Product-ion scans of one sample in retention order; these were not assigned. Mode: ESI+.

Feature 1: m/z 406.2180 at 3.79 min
```
406.218 / 100
89.059 / 7
133.094 / 6
404.226 / 5
```

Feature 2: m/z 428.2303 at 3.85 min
```
428.230 / 100
425.725 / 10
425.219 / 7
89.058 / 3
252.940 / 3
```

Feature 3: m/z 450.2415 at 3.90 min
```
450.245 / 100
290.921 / 3
447.736 / 3
133.083 / 3
```

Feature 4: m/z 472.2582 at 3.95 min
```
472.257 / 100
89.057 / 2
469.246 / 2
469.752 / 2
284.137 / 2
```

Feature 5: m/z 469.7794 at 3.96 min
```
133.084 / 100
89.061 / 61
177.113 / 43
144.078 / 41
```

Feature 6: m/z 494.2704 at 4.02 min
```
494.269 / 100
491.763 / 4
144.081 / 3
```

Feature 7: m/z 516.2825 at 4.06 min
```
516.283 / 100
513.272 / 4
513.783 / 3
```

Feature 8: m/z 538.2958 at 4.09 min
```
538.297 / 100
89.060 / 3
133.085 / 3
536.305 / 2
```

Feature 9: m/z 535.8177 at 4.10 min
```
177.115 / 100
334.966 / 65
```

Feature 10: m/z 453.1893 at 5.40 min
```
453.187 / 100
451.177 / 4
```

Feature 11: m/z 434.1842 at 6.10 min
```
303.122 / 100
166.038 / 46
119.084 / 19
135.081 / 14
144.025 / 13
304.127 / 10
136.082 / 9
132.025 / 9
107.084 / 8
```

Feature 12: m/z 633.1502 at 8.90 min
```
633.149 / 100
357.069 / 6
356.071 / 2
225.061 / 2
355.070 / 2
285.008 / 2
286.012 / 2
373.100 / 2
223.063 / 2
287.009 / 1
361.033 / 1
299.064 / 1
358.072 / 1
267.001 / 1
301.059 / 1
224.067 / 1
73.045 / 1
268.005 / 1
```

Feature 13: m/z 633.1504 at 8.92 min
```
633.150 / 100
357.073 / 4
223.070 / 3
300.065 / 2
287.006 / 2
358.072 / 2
299.061 / 2
224.062 / 2
361.037 / 2
285.016 / 1
283.058 / 1
225.052 / 1
356.073 / 1
```

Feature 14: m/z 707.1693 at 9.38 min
```
707.169 / 100
357.065 / 4
299.064 / 2
355.071 / 2
223.065 / 2
184.075 / 2
285.007 / 2
301.060 / 1
356.071 / 1
287.008 / 1
360.031 / 1
184.889 / 1
343.013 / 1
281.049 / 1
227.042 / 1
300.066 / 1
361.030 / 1
225.060 / 1
```

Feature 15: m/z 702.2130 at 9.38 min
```
355.071 / 100
223.065 / 35
359.029 / 26
299.063 / 25
281.052 / 22
341.019 / 21
371.100 / 21
357.067 / 20
429.086 / 20
356.068 / 19
285.010 / 19
167.056 / 15
372.104 / 12
266.998 / 11
339.288 / 10
445.118 / 10
207.033 / 8
342.020 / 8
```

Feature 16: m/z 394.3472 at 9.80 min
```
394.348 / 100
134.098 / 17
184.075 / 12
80.949 / 7
90.978 / 5
```

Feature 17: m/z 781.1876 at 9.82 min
```
781.187 / 100
355.069 / 5
357.070 / 4
356.068 / 2
285.009 / 2
299.064 / 1
223.066 / 1
343.017 / 1
359.030 / 1
361.272 / 1
301.062 / 1
267.998 / 1
373.098 / 1
372.104 / 1
431.084 / 1
358.071 / 1
342.018 / 1
73.046 / 1
```

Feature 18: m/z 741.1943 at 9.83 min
```
299.062 / 100
281.053 / 64
359.030 / 52
415.038 / 38
341.019 / 33
149.045 / 33
300.064 / 32
282.280 / 32
221.085 / 26
355.071 / 25
339.291 / 23
308.296 / 23
147.065 / 21
360.028 / 21
239.096 / 20
301.062 / 19
225.044 / 19
167.056 / 18
```

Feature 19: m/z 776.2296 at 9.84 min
```
355.072 / 100
371.100 / 56
299.062 / 48
356.074 / 39
184.074 / 35
359.027 / 30
223.062 / 27
429.085 / 27
281.053 / 26
357.069 / 23
225.044 / 19
285.006 / 18
360.028 / 18
297.084 / 17
300.062 / 16
372.104 / 16
149.046 / 12
266.997 / 12
```

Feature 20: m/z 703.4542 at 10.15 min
```
703.453 / 100
701.433 / 1
80.948 / 1
216.920 / 1
206.896 / 1
355.073 / 1
181.085 / 1
184.073 / 1
284.812 / 1
701.563 / 1
299.061 / 1
342.777 / 1
```

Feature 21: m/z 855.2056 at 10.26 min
```
855.205 / 100
355.071 / 17
357.068 / 11
356.071 / 7
371.101 / 4
299.065 / 4
361.028 / 4
223.063 / 3
373.103 / 3
300.063 / 3
372.102 / 3
281.051 / 3
358.067 / 3
430.090 / 3
286.012 / 3
285.009 / 2
359.030 / 2
360.029 / 2
```

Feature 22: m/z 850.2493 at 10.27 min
```
355.071 / 100
371.102 / 42
356.069 / 37
429.088 / 29
299.062 / 27
223.064 / 22
359.029 / 22
357.072 / 20
372.101 / 18
341.018 / 16
285.011 / 16
445.118 / 15
297.084 / 14
281.052 / 13
373.096 / 12
360.029 / 12
361.027 / 10
415.043 / 10
```

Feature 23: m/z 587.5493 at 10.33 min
```
587.551 / 100
80.946 / 10
196.868 / 8
190.904 / 7
558.018 / 5
206.893 / 5
184.886 / 4
158.961 / 4
185.892 / 4
```

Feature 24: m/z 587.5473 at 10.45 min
```
587.547 / 100
80.948 / 22
191.030 / 8
586.042 / 8
184.889 / 6
82.943 / 6
198.864 / 6
284.811 / 6
242.856 / 5
558.005 / 5
363.256 / 5
```

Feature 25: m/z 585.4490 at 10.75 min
```
585.449 / 100
529.387 / 11
80.946 / 5
82.945 / 3
190.896 / 3
530.390 / 3
184.891 / 2
90.977 / 2
333.169 / 2
583.340 / 2
195.098 / 2
216.923 / 2
```

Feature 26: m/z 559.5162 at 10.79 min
```
559.518 / 100
557.497 / 7
242.846 / 7
90.975 / 6
82.944 / 5
198.864 / 4
235.133 / 4
284.813 / 4
138.906 / 4
206.892 / 4
```

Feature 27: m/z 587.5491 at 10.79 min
```
587.548 / 100
585.452 / 14
158.968 / 8
82.944 / 7
585.535 / 5
123.041 / 4
206.891 / 4
558.021 / 4
190.899 / 4
216.927 / 4
80.945 / 4
```

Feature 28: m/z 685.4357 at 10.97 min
```
685.436 / 100
```

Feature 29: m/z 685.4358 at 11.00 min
```
685.436 / 100
```

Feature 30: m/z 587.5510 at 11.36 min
```
587.549 / 100
158.966 / 8
226.952 / 8
585.448 / 7
585.495 / 5
179.069 / 5
206.894 / 4
183.066 / 4
299.133 / 4
216.924 / 4
```

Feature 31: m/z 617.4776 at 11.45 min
```
559.517 / 100
560.523 / 40
561.521 / 8
540.006 / 8
615.580 / 6
```

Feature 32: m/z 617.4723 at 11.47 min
```
559.517 / 100
560.524 / 34
540.001 / 9
615.581 / 8
561.534 / 8
558.018 / 5
158.966 / 4
615.453 / 4
216.925 / 4
```

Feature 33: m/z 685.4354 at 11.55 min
```
685.435 / 100
158.963 / 14
683.636 / 8
683.438 / 6
216.919 / 4
237.107 / 4
208.893 / 4
253.101 / 4
```

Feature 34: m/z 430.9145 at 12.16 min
```
158.964 / 100
90.976 / 42
350.120 / 24
268.063 / 18
226.951 / 13
393.140 / 12
293.060 / 12
391.141 / 11
252.029 / 10
311.297 / 8
309.089 / 8
334.088 / 7
269.067 / 6
352.119 / 5
```

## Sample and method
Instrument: maXis
This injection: run type: blank
Study: SEED - Saliva Metabolomics
Keywords: SEED, Saliva
